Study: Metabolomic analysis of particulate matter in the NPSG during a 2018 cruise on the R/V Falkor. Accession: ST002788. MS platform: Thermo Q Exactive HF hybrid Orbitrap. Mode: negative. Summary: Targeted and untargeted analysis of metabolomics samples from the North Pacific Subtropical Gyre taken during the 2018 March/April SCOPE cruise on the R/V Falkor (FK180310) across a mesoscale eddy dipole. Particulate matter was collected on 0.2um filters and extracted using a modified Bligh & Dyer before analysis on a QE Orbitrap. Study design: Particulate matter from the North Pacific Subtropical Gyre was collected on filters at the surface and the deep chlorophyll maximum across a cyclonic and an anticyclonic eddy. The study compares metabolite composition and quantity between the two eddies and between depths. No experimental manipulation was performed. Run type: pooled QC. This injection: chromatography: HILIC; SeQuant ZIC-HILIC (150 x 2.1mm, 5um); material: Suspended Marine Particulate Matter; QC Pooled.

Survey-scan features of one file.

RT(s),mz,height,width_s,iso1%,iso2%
1257,548.817,1.9e6,84,-,-
1257,840.700,1.3e6,49,-,-
1257,832.714,7.2e5,10,-,-
1258,188.939,4.1e7,92,-,-
1258,609.789,8.0e5,50,-,-
1258,61.001,1.2e6,11,-,-
1258,556.805,8.6e5,12,-,-
1258,508.836,8.0e5,45,-,-
1258,780.743,7.6e5,35,-,-
1259,269.928,9.8e5,73,-,-
1260,587.798,1.2e6,53,-,-
1261,145.983,1.9e6,92,-,-
1261,296.908,1.4e6,79,-,-
1261,60.983,9.4e5,4,-,-
1262,228.932,1.1e8,89,-,-
1262,162.959,9.5e7,91,-,-
1262,96.987,4.7e6,41,-,-
1262,272.922,4.7e6,85,-,-
1263,621.793,1.4e6,22,-,-
1263,461.838,8.6e5,57,-,-
1264,230.936,1.6e6,90,-,-
1265,601.803,3.2e6,63,-,-
1265,772.746,1.3e6,35,-,-
1265,655.289,1.1e6,36,-,-
1265,441.864,2.0e6,64,-,-
1265,633.295,1.8e6,35,-,-
1265,480.853,1.1e6,59,-,-
1265,662.774,8.3e5,41,-,-
1269,122.035,1.0e6,4,-,-
1269,648.119,1.0e6,27,-,-
1269,136.051,9.4e5,12,-,-
1269,92.024,9.0e5,20,-,-
1270,189.942,1.2e6,89,-,-
1271,206.950,6.3e6,81,-,-
1272,506.833,2.8e7,72,-,-
1272,546.825,1.4e7,65,-,-
1272,202.952,4.7e6,86,-,-
1272,190.954,4.2e6,76,-,-
1272,335.900,3.2e6,77,-,-
1272,150.962,1.3e6,88,-,-
1272,356.904,1.3e6,47,-,-
1272,163.963,1.2e6,89,-,-
1272,60.983,1.2e6,19,-,-
1272,663.806,1.1e6,4,-,-
1272,614.801,9.9e5,56,-,-
1272,732.428,8.0e5,19,-,-
1273,825.730,2.4e6,36,-,-
1273,789.405,2.1e6,27,-,-
1273,402.885,2.1e6,74,-,-
1273,817.398,9.9e5,4,-,-
1273,866.715,9.9e5,24,-,-
1273,792.743,9.2e5,22,-,-
1273,711.432,8.9e5,13,-,-
1273,168.972,7.5e5,44,-,-
1274,229.935,3.1e6,83,-,-
1275,122.966,3.6e7,95,-,-
1275,140.977,6.7e6,78,-,-
1276,334.897,8.4e7,81,-,-
1276,268.925,3.5e7,81,-,-
1276,314.900,6.3e6,58,-,-
1276,362.892,3.1e6,72,-,-
1276,732.093,2.2e6,15,-,-
1276,336.901,1.8e6,78,-,-
1276,724.773,7.6e5,16,-,-
1277,400.868,1.3e8,72,5,-
1277,294.904,8.0e7,82,4,-
1277,367.882,5.2e7,55,5,-
1277,612.797,3.9e7,48,9,-
1277,440.861,3.7e7,75,-,-
1277,665.780,1.5e7,36,-,-
1277,312.915,7.7e6,74,-,-
1277,453.851,6.3e6,47,-,-
1277,368.384,4.5e6,53,60,-
1277,348.388,4.2e6,64,-,-
1277,507.836,1.7e6,73,-,-
1277,792.242,1.2e6,15,-,-
1277,719.097,9.5e5,7,-,-
1277,683.775,9.4e5,17,-,-
1277,420.864,8.9e5,35,-,-
1277,780.760,7.8e5,17,-,-
1278,718.762,1.6e7,36,11,-
1278,685.776,1.1e7,36,10,-
1278,579.811,1.1e7,37,-,-
1278,738.758,8.3e6,36,-,-
1278,666.281,2.6e6,36,74,-
1278,749.762,1.6e6,34,17,-
1278,295.405,1.5e6,52,-,-
1278,826.731,9.0e5,41,-,-
1279,791.740,5.7e6,36,-,-
1279,401.370,5.6e6,49,-,-
1279,760.751,2.1e6,17,21,-
1279,580.312,1.6e6,36,-,-
1279,852.713,1.0e6,15,-,-
1280,824.726,2.0e7,37,-,-
1280,106.040,1.1e7,5,6,-
1280,771.744,6.8e6,35,-,-
1280,83.024,4.9e6,7,-,-
1280,526.828,4.5e6,40,-,-
1280,844.723,3.4e6,32,18,-
1280,613.299,2.8e6,36,-,-
